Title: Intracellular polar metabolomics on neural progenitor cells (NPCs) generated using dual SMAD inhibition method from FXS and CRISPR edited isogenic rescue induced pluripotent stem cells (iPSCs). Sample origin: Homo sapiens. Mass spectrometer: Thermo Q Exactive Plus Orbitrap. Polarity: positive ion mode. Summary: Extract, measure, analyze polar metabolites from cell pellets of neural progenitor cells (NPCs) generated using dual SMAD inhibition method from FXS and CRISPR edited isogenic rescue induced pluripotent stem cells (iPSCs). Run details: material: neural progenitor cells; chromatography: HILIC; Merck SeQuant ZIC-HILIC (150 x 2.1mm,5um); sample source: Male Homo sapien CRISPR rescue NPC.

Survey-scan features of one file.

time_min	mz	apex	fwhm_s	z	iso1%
1.38	212.103	9.3e4	19	-	-
1.38	271.128	6.6e4	27	-	-
1.38	132.056	6.6e4	11	-	-
1.38	270.097	5.4e4	13	-	-
1.38	267.962	5.1e4	23	-	-
1.41	236.091	7.9e4	39	-	-
1.41	250.118	7.6e4	36	-	-
1.43	140.070	2.2e5	20	-	-
1.43	193.002	8.4e4	59	-	-
1.43	179.093	6.9e4	24	-	-
1.43	271.111	6.3e4	14	-	-
1.43	83.050	5.8e4	14	-	-
1.43	123.067	5.4e4	11	-	-
1.45	222.076	7.6e4	30	-	-
1.48	196.108	1.1e5	83	-	-
1.48	150.091	1.1e5	23	-	-
1.48	160.061	1.0e5	63	-	-
1.48	97.992	9.5e4	77	-	-
1.48	169.133	6.8e4	16	-	-
1.48	111.064	6.0e4	11	-	-
1.48	207.088	5.5e4	17	-	-
1.50	127.087	6.5e5	40	-	-
1.50	118.082	1.5e5	20	-	-
1.50	225.131	1.0e5	66	-	-
1.50	193.108	7.0e4	20	-	-
1.50	228.086	6.2e4	10	-	-
1.50	206.129	5.8e4	16	-	-
1.53	200.237	8.4e4	40	-	-
1.53	129.139	8.0e4	37	-	-
1.53	150.112	6.0e4	11	-	-
1.55	134.071	9.8e4	49	-	-
1.55	149.074	5.2e4	13	-	-
1.57	176.875	8.6e4	13	-	-
1.57	120.102	8.5e4	94	-	-
1.57	157.170	7.8e4	17	-	-
1.57	242.284	7.5e4	16	-	-
1.57	163.050	6.4e4	20	-	-
1.57	223.165	6.2e4	6	-	-
1.57	142.106	6.1e4	14	-	-
1.57	140.034	5.9e4	10	-	-
1.57	210.095	5.6e4	16	-	-
1.60	203.139	6.5e4	14	-	-
1.62	210.196	1.1e5	41	-	-
1.62	252.048	9.3e4	43	-	-
1.62	149.107	8.7e4	10	-	-
1.62	116.090	7.8e4	13	-	-
1.62	103.087	7.2e4	9	-	-
1.62	261.121	7.2e4	20	-	-
1.62	141.051	6.4e4	14	-	-
1.62	115.123	6.3e4	13	-	-
1.62	75.056	6.1e4	14	-	-
1.64	204.138	1.3e5	61	-	-
1.64	406.167	5.9e4	11	-	-
1.64	193.154	5.1e4	9	-	-
1.67	140.070	2.1e5	28	-	-
1.67	146.165	1.2e5	16	-	-
1.67	178.116	8.3e4	10	-	-
1.67	182.190	7.9e4	23	-	-
1.67	251.102	7.8e4	20	-	-
1.67	254.102	7.0e4	10	-	-
1.67	209.013	5.5e4	13	-	-
1.69	136.067	1.7e5	37	-	-
1.69	339.311	1.7e5	31	-	-
1.69	118.091	1.3e5	13	-	-
1.69	211.180	1.2e5	34	-	-
1.69	208.022	1.0e5	20	-	-
1.69	175.098	9.1e4	43	-	-
1.69	128.118	8.4e4	50	-	-
1.69	224.139	7.0e4	13	-	-
1.69	222.148	5.8e4	17	-	-
1.72	199.217	1.7e5	16	-	-
1.72	105.074	7.8e4	57	-	-
1.74	136.056	1.4e5	30	-	-
1.74	178.114	1.0e5	24	-	-
1.74	214.099	8.0e4	7	-	-
1.76	337.273	6.3e5	7	-	-
1.76	365.304	5.7e5	7	-	-
1.76	361.273	3.8e5	6	-	-
1.76	311.258	3.0e5	6	-	-
1.76	389.304	1.8e5	6	-	-
1.76	775.547	1.7e5	6	-	-
1.76	222.116	1.6e5	13	-	-
1.76	240.142	1.5e5	7	-	-
1.76	280.121	1.4e5	16	-	-
1.79	629.550	6.3e5	9	1	46
1.79	816.573	6.0e5	6	1	35
1.79	842.588	5.9e5	7	1	44
1.79	532.355	5.7e5	10	1	33
1.79	810.527	4.9e5	7	-	-
1.79	887.562	3.6e5	7	-	-
1.79	786.527	3.3e5	10	-	-
1.79	818.589	2.6e5	6	-	-
1.79	575.503	2.5e5	7	-	-
1.79	866.588	1.3e5	6	-	-
1.81	760.512	5.5e5	13	1	55
1.81	838.558	5.2e5	7	1	59
1.81	902.574	4.3e5	9	1	57
1.81	603.534	4.2e5	7	1	32
1.81	801.551	3.7e5	6	-	-
1.81	487.297	3.6e5	10	-	-
1.81	473.398	3.0e5	6	-	-
1.81	660.132	2.9e5	9	-	-
1.81	602.462	2.8e5	7	-	-
1.81	219.174	2.7e5	6	-	-
1.81	344.261	2.5e5	6	-	-
1.81	370.277	1.9e5	6	-	-
1.81	601.518	1.5e5	6	-	-
1.83	654.331	6.8e5	9	1	28
1.83	718.499	6.6e5	9	3	112
1.83	742.537	5.4e5	11	1	41
1.83	574.431	5.1e5	9	1	37
1.83	733.174	5.1e5	11	3	110
1.83	794.567	4.0e5	11	-	-
1.83	637.304	3.4e5	9	-	-
1.83	708.511	3.2e5	7	-	-
1.83	740.522	2.9e5	10	1	42
1.83	778.574	2.9e5	10	-	-
1.83	87.511	2.8e5	4	-	-
1.83	796.582	2.8e5	10	1	57
1.83	546.399	2.5e5	10	-	-
1.83	538.519	2.2e5	6	-	-
1.83	780.588	2.2e5	17	1	48
1.83	755.577	2.1e5	16	-	-
1.83	935.644	1.9e5	10	2	121
1.86	703.823	6.2e5	10	3	118
1.86	747.850	4.7e5	11	3	94
1.86	804.574	4.7e5	9	2	90
1.86	87.175	4.2e5	6	-	-
1.86	81.506	4.1e5	6	-	-
1.86	762.859	3.9e5	10	3	71
1.86	796.619	3.8e5	16	1	49
1.86	770.604	3.8e5	10	-	-
1.86	832.583	3.7e5	10	1	62
1.86	783.063	3.5e5	9	-	-
1.86	674.473	3.0e5	7	3	117
1.86	860.615	2.9e5	9	-	-
1.86	862.630	2.8e5	10	-	-
1.86	777.200	2.5e5	13	3	127
1.86	869.606	2.3e5	7	-	-
1.86	792.208	2.2e5	9	3	175
1.86	89.842	2.1e5	11	-	-
1.86	864.645	1.6e5	7	-	-
1.86	847.592	1.3e5	7	-	-
1.88	689.148	4.3e5	11	3	137
1.88	718.537	3.7e5	16	1	48
1.88	768.589	3.3e5	14	1	74
1.88	90.066	2.8e5	11	-	-
1.88	747.571	2.4e5	7	-	-
1.88	772.619	2.3e5	10	-	-
1.88	87.287	2.2e5	9	-	-
1.88	86.952	2.1e5	9	-	-
1.88	659.798	1.6e5	9	-	-
1.88	914.133	1.5e5	10	-	-
1.88	90.290	1.4e5	7	-	-
1.91	84.396	6.1e5	13	-	-
1.91	728.522	6.1e5	11	1	46
1.91	754.537	5.4e5	14	1	61
1.91	806.569	5.2e5	11	1	55
1.91	87.511	4.6e5	13	-	-
1.91	794.604	4.6e5	11	-	-
1.91	84.284	3.7e5	13	-	-
1.91	754.572	3.5e5	18	-	-
1.91	81.170	3.3e5	11	-	-
1.91	87.398	3.1e5	16	-	-
1.91	125.000	2.9e5	18	-	-
1.91	84.061	1.8e5	9	-	-
1.91	772.582	1.7e5	11	-	-
1.91	90.178	1.4e5	7	-	-
1.93	293.190	3.1e5	11	-	-
1.93	81.393	3.1e5	13	-	-
1.93	336.326	2.8e5	10	-	-
1.93	702.507	2.3e5	7	-	-
1.93	678.506	2.2e5	11	-	-
1.93	742.573	1.9e5	7	-	-
1.93	433.331	1.8e5	11	-	-
1.93	84.732	1.8e5	10	-	-
1.93	381.314	1.4e5	7	-	-
1.93	226.180	1.3e5	9	-	-
1.93	822.635	1.1e5	7	-	-
1.95	352.320	6.2e5	11	1	28
1.95	744.589	5.9e5	17	1	56
1.95	488.358	5.2e5	10	-	-
1.95	300.198	3.6e5	11	-	-
1.95	378.212	2.7e5	9	-	-
1.95	330.227	2.4e5	9	-	-
1.95	760.656	2.4e5	16	-	-
1.95	532.384	2.3e5	9	-	-
1.95	336.228	2.2e5	7	-	-
1.95	421.317	2.1e5	7	-	-
1.95	81.618	2.1e5	16	-	-
1.98	718.573	4.6e5	18	1	49
1.98	237.112	3.9e5	10	-	-
1.98	98.984	3.4e5	17	-	-
1.98	776.579	3.4e5	13	1	66
1.98	109.101	3.1e5	13	-	-
1.98	113.060	2.7e5	13	-	-
1.98	383.279	2.6e5	9	-	-
1.98	291.252	2.5e5	7	-	-
1.98	795.609	2.2e5	16	-	-
1.98	354.336	2.1e5	11	-	-
1.98	399.325	1.5e5	10	-	-
2.00	91.055	6.1e5	11	-	-
2.00	118.065	5.6e5	11	-	-
2.00	369.169	4.6e5	10	-	-
2.00	281.102	4.3e5	10	-	-
2.00	97.065	4.3e5	11	-	-
2.00	209.059	4.2e5	9	-	-
2.00	95.086	3.1e5	14	-	-
2.00	415.320	3.1e5	11	-	-
2.00	119.086	2.7e5	7	-	-
2.00	123.117	2.6e5	13	-	-
2.00	650.438	2.5e5	11	-	-
2.00	121.101	2.5e5	11	-	-
2.00	99.044	2.1e5	9	-	-
2.00	402.248	1.8e5	6	-	-
2.00	558.319	1.8e5	7	-	-
2.02	123.081	6.2e5	11	-	-
2.02	530.288	4.3e5	13	-	-
2.02	111.081	3.0e5	11	-	-
2.02	334.185	2.9e5	7	-	-
2.02	318.191	2.5e5	7	-	-
2.02	676.454	2.4e5	9	-	-
2.02	165.091	2.2e5	11	-	-
2.02	227.127	2.2e5	9	-	-
2.02	125.096	2.1e5	7	-	-
2.02	460.269	1.9e5	9	-	-
2.02	195.138	1.9e5	6	-	-
2.02	249.112	1.9e5	7	-	-
2.02	111.044	1.7e5	11	-	-
2.02	99.081	1.4e5	7	-	-
2.05	403.175	4.5e5	9	-	-
2.05	228.196	3.6e5	11	-	-
2.05	87.044	3.4e5	7	-	-
2.05	675.543	3.3e5	13	-	-
2.05	420.201	3.1e5	9	-	-
2.05	147.065	2.7e5	6	-	-
2.07	254.159	4.5e5	9	-	-
2.07	298.186	4.2e5	7	-	-
2.07	448.232	3.8e5	9	-	-
2.07	619.377	3.7e5	11	-	-
2.07	401.159	3.5e5	9	-	-
2.07	115.076	3.5e5	9	-	-
2.07	165.112	2.7e5	6	-	-
2.07	78.175	2.4e5	7	-	-
2.09	597.363	6.5e5	10	2	69
2.09	480.308	6.0e5	11	-	-
2.09	504.308	5.0e5	7	-	-
2.09	331.204	3.9e5	6	-	-
2.09	720.589	3.1e5	16	-	-
2.09	478.785	3.1e5	9	-	-
2.09	177.112	3.0e5	7	-	-
2.09	814.686	2.9e5	26	-	-
2.12	82.048	6.8e5	16	-	-
2.12	77.157	6.8e5	17	-	-
2.12	533.341	6.0e5	13	-	-
2.12	84.494	5.8e5	10	-	-
2.12	456.772	4.9e5	13	2	69
2.12	731.605	4.9e5	14	1	49
2.12	79.658	4.8e5	14	-	-
2.12	279.093	3.0e5	7	-	-
2.14	785.492	6.8e5	11	-	-
2.14	84.551	6.6e5	7	-	-
2.14	829.518	5.9e5	10	-	-
2.14	368.719	5.7e5	16	-	-
2.14	916.566	5.4e5	10	-	-
2.14	850.518	4.4e5	11	-	-
2.14	689.089	3.8e5	16	-	-
2.14	524.370	3.8e5	7	-	-
2.14	454.293	2.2e5	6	-	-
2.17	741.465	6.8e5	9	-	-
2.17	663.894	6.6e5	20	-	-
2.17	89.387	5.7e5	10	-	-
2.17	566.010	5.2e5	13	3	99
2.17	526.332	4.4e5	10	-	-
2.17	84.606	4.0e5	6	-	-
2.17	548.345	3.7e5	10	-	-
2.17	370.735	3.6e5	11	-	-
2.17	392.748	3.1e5	14	-	-
2.17	478.294	2.8e5	11	-	-
2.17	86.717	2.6e5	6	-	-
2.17	81.825	2.3e5	7	-	-
2.17	91.609	2.0e5	6	-	-
2.19	729.933	6.5e5	11	-	-
2.19	551.336	6.3e5	17	3	153
2.19	537.329	5.3e5	17	-	-
2.19	82.161	4.8e5	14	-	-
2.19	89.443	4.6e5	9	-	-
2.19	91.833	4.1e5	9	-	-
2.19	79.602	4.0e5	16	-	-
2.19	468.304	3.7e5	10	-	-
2.19	87.052	3.6e5	9	-	-
2.19	801.386	3.5e5	17	-	-
2.19	91.888	3.3e5	11	-	-
2.19	94.334	2.4e5	6	-	-
2.21	564.360	6.7e5	9	-	-
2.21	77.269	5.3e5	14	-	-
2.21	674.748	4.8e5	17	-	-
2.21	74.823	4.7e5	13	-	-
2.21	959.078	4.3e5	7	-	-
2.21	72.377	4.2e5	14	-	-
2.21	482.306	3.9e5	11	-	-
2.21	749.413	2.9e5	13	-	-
2.21	675.083	2.9e5	14	-	-
2.21	89.498	2.2e5	9	-	-
2.24	560.327	6.3e5	11	1	35
2.24	520.332	5.8e5	14	-	-
2.24	543.673	5.6e5	18	-	-
2.24	74.710	4.8e5	16	-	-
2.24	580.686	4.2e5	10	-	-
2.24	757.361	3.4e5	14	-	-
2.24	504.319	3.2e5	6	-	-
2.26	72.265	5.2e5	17	-	-
2.26	528.997	4.8e5	17	-	-
2.26	477.959	4.3e5	13	-	-
2.26	516.301	3.1e5	14	-	-
2.28	536.995	6.3e5	16	-	-
2.28	531.816	6.2e5	11	2	69
2.28	86.997	5.5e5	7	-	-
2.28	226.180	5.1e5	10	-	-
2.28	602.375	3.5e5	18	-	-
2.28	652.873	3.2e5	11	-	-
2.28	796.479	3.1e5	20	3	101
2.28	646.066	2.6e5	17	-	-
2.31	476.306	6.7e5	61	-	-
2.31	708.425	6.6e5	13	-	-
2.31	767.458	5.0e5	9	-	-
2.31	769.138	4.9e5	11	-	-
2.31	813.682	4.6e5	28	-	-
2.31	781.802	4.0e5	9	3	77
2.31	726.898	3.3e5	16	-	-
2.31	552.005	3.1e5	16	-	-
2.31	826.161	2.2e5	6	-	-
2.33	452.277	6.1e5	11	-	-
2.33	752.449	5.5e5	10	3	103
2.33	554.330	5.0e5	10	-	-
2.33	680.419	5.0e5	7	3	70
2.33	768.470	4.9e5	13	1	59
2.33	679.074	3.9e5	10	-	-
2.33	739.788	3.7e5	9	-	-
2.33	693.749	3.5e5	13	3	135
2.33	770.924	2.9e5	11	2	54
2.33	812.494	2.8e5	14	3	184
2.33	696.899	2.1e5	17	-	-
2.33	811.153	1.7e5	9	3	175
2.36	182.139	5.5e5	7	-	-
2.36	509.802	5.1e5	7	-	-
2.36	797.820	4.9e5	11	3	79
2.36	737.774	4.4e5	13	3	72
2.36	133.086	4.3e5	13	-	-
2.36	708.759	3.7e5	13	3	112
2.36	827.170	3.5e5	10	-	-
2.36	660.859	3.1e5	11	-	-
2.36	638.846	2.9e5	17	-	-
2.36	792.937	2.4e5	20	-	-
2.36	343.295	2.3e5	6	-	-
2.36	592.353	1.7e5	23	-	-
2.38	783.144	6.2e5	13	1	55
2.38	783.814	5.9e5	9	-	-
2.38	724.444	5.5e5	11	3	104
2.38	739.118	5.3e5	11	1	35
2.38	753.794	5.3e5	10	3	123
2.38	695.092	4.9e5	11	-	-
2.38	723.099	4.7e5	10	3	74
2.38	709.768	4.6e5	9	3	144
2.38	430.264	3.2e5	20	-	-
2.38	695.762	2.9e5	9	-	-
2.38	767.795	2.3e5	9	-	-
2.38	666.076	1.9e5	7	-	-
2.38	809.586	1.5e5	24	-	-
2.40	578.338	3.9e5	7	-	-
2.40	548.327	2.7e5	27	-	-
2.40	622.364	2.1e5	7	-	-
2.40	613.358	1.7e5	7	-	-
2.43	302.196	6.8e5	7	-	-
2.43	490.285	6.7e5	7	-	-
2.43	460.275	5.4e5	28	-	-
2.43	416.248	5.4e5	34	-	-
2.43	239.139	5.2e5	183	-	-
2.43	558.248	4.4e5	6	-	-
2.43	192.159	4.4e5	7	-	-
2.43	534.312	4.3e5	7	-	-
2.43	657.234	3.7e5	7	-	-
2.45	446.259	5.7e5	9	-	-
2.45	402.233	5.1e5	6	-	-
2.45	504.301	3.2e5	17	-	-
2.45	388.393	2.7e5	13	-	-
2.45	206.102	2.2e5	40	-	-
2.45	204.138	1.4e5	36	-	-
2.45	256.175	1.1e5	9	-	-
2.47	372.222	6.2e5	61	-	-
2.47	174.149	1.8e5	14	-	-
2.50	358.207	3.3e5	18	-	-
2.50	616.833	1.4e5	18	-	-
2.52	521.511	2.5e5	16	-	-
2.52	257.113	2.2e5	198	-	-
2.52	360.338	1.7e5	13	-	-
2.52	798.539	1.5e5	14	-	-
2.52	451.193	9.4e4	58	-	-
2.52	368.424	7.5e4	9	-	-
2.55	161.165	2.0e5	100	-	-
